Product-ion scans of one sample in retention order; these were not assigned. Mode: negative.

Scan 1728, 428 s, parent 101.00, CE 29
strong (>30%): 100.72
weak (<5%): 70.02 72.81 74.06 81.85

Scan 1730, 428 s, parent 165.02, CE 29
strong (>30%): 101.75 120.87 136.92 146.89 148.84
medium (5-30%): 60.87 73.66 74.82 75.82 84.66 90.83 91.81 92.87 100.02 100.89 102.81 117.76 118.89 119.88 121.95 132.93 133.95 135.19 135.84 137.88 148.14 149.89 164.89

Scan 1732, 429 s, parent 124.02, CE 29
strong (>30%): 61.74 79.72 123.94
medium (5-30%): 78.42 103.66 104.78
weak (<5%): 59.69 105.78

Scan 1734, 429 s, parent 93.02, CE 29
strong (>30%): 92.76
weak (<5%): 72.88

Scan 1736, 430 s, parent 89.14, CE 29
strong (>30%): 88.77
weak (<5%): 75.07

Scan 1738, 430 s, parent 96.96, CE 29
strong (>30%): 96.68
weak (<5%): 52.68

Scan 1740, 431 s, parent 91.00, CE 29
strong (>30%): 59.98 70.94
medium (5-30%): 72.88

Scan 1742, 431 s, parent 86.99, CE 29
strong (>30%): 86.73
medium (5-30%): 85.78

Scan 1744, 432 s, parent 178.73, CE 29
strong (>30%): 134.83
medium (5-30%): 118.88 142.95 160.77
weak (<5%): 86.90 88.67 133.76 148.74 149.75 179.02

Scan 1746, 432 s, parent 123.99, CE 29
strong (>30%): 61.70 79.79 123.85
medium (5-30%): 59.67 79.08 103.85 104.87
weak (<5%): 80.97 96.89 105.75

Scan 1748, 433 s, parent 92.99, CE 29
strong (>30%): 92.78
weak (<5%): 59.89 74.04

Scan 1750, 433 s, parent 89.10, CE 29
strong (>30%): 88.79
medium (5-30%): 87.77

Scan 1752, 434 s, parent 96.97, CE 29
strong (>30%): 96.82
weak (<5%): 52.79

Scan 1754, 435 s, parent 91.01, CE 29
strong (>30%): 90.80
weak (<5%): 88.99

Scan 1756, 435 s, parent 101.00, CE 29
strong (>30%): 100.86
medium (5-30%): 81.85
weak (<5%): 72.90

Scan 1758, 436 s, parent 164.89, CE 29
strong (>30%): 101.73 120.88 136.90 146.83 148.71 164.95
medium (5-30%): 59.80 72.72 73.79 74.81 75.82 86.89 92.86 100.86 102.88 106.86 117.75 118.93 119.83 121.80 131.56 132.78 135.05 135.79 145.61 149.82
weak (<5%): 89.75 104.98

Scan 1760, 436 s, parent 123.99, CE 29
strong (>30%): 61.77 79.61 123.92
medium (5-30%): 59.52 92.84 103.89 104.92
weak (<5%): 91.01 96.87 106.03

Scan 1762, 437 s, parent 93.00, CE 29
strong (>30%): 92.77
weak (<5%): 58.95 61.95 73.08

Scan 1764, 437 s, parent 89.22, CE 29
strong (>30%): 87.68

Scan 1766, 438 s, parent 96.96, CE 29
strong (>30%): 96.65
weak (<5%): 52.69

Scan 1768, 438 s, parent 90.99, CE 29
strong (>30%): 90.69
weak (<5%): 70.93

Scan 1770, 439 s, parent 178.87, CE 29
strong (>30%): 134.78
medium (5-30%): 160.95
weak (<5%): 88.92 119.01 142.90 179.14

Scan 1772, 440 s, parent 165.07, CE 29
strong (>30%): 101.90 120.92 135.88 136.87 147.00 148.89
medium (5-30%): 60.81 73.83 74.72 86.60 92.80 100.12 101.03 102.85 114.94 118.27 119.12 131.62 132.78 133.88 134.91 137.83 145.91 148.27 150.94 164.80
weak (<5%): 84.97 149.90

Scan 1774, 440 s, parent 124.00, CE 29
strong (>30%): 61.82 79.61 123.81
medium (5-30%): 59.79 104.06 104.94 105.91
weak (<5%): 78.47 91.99

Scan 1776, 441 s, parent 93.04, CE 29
strong (>30%): 92.80
weak (<5%): 91.81

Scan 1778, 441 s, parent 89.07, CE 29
strong (>30%): 88.84
weak (<5%): 70.97

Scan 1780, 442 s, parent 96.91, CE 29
strong (>30%): 96.77
weak (<5%): 52.70

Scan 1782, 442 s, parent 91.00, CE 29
strong (>30%): 90.83
weak (<5%): 88.89

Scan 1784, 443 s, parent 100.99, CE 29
strong (>30%): 100.79
weak (<5%): 72.95 74.10 81.77

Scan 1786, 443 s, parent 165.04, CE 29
strong (>30%): 101.91 120.73 135.59 136.83 146.91 148.74
medium (5-30%): 60.69 73.77 74.67 75.76 86.97 91.70 92.69 101.08 102.62 115.79 117.85 118.70 119.80 121.82 132.03 132.96 133.90 137.91 146.15 149.80 164.90
weak (<5%): 114.88

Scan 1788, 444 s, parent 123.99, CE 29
strong (>30%): 61.70 79.61 123.90
medium (5-30%): 104.77
weak (<5%): 97.01 103.82 105.86

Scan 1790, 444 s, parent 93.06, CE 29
strong (>30%): 92.82
weak (<5%): 91.84

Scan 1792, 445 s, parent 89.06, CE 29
strong (>30%): 88.81
weak (<5%): 70.89

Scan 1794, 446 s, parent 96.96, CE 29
strong (>30%): 96.82
weak (<5%): 52.74 54.92

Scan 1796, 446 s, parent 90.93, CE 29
strong (>30%): 90.59
weak (<5%): 71.02

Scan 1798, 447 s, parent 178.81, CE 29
strong (>30%): 134.80
medium (5-30%): 160.93
weak (<5%): 88.79 118.84 142.93 149.94 151.03 178.72

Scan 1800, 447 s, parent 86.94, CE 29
strong (>30%): 86.28 86.92

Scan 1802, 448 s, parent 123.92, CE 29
strong (>30%): 61.74 79.65 123.82
medium (5-30%): 78.75 103.88 104.86
weak (<5%): 59.89 94.65

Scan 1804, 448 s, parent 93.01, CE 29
strong (>30%): 92.76
weak (<5%): 72.91

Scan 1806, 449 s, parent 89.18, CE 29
strong (>30%): 88.86
weak (<5%): 74.90

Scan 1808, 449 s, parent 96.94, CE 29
strong (>30%): 96.84
weak (<5%): 52.75

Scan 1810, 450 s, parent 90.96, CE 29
strong (>30%): 90.64
medium (5-30%): 89.87

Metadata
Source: Nicotiana tabacum
Method: LC-MS negative ion mode, Thermo LTQ
Strain: White Burley
Material: leaf
Title: M-CMV infected Nicotiana tabacum
Repository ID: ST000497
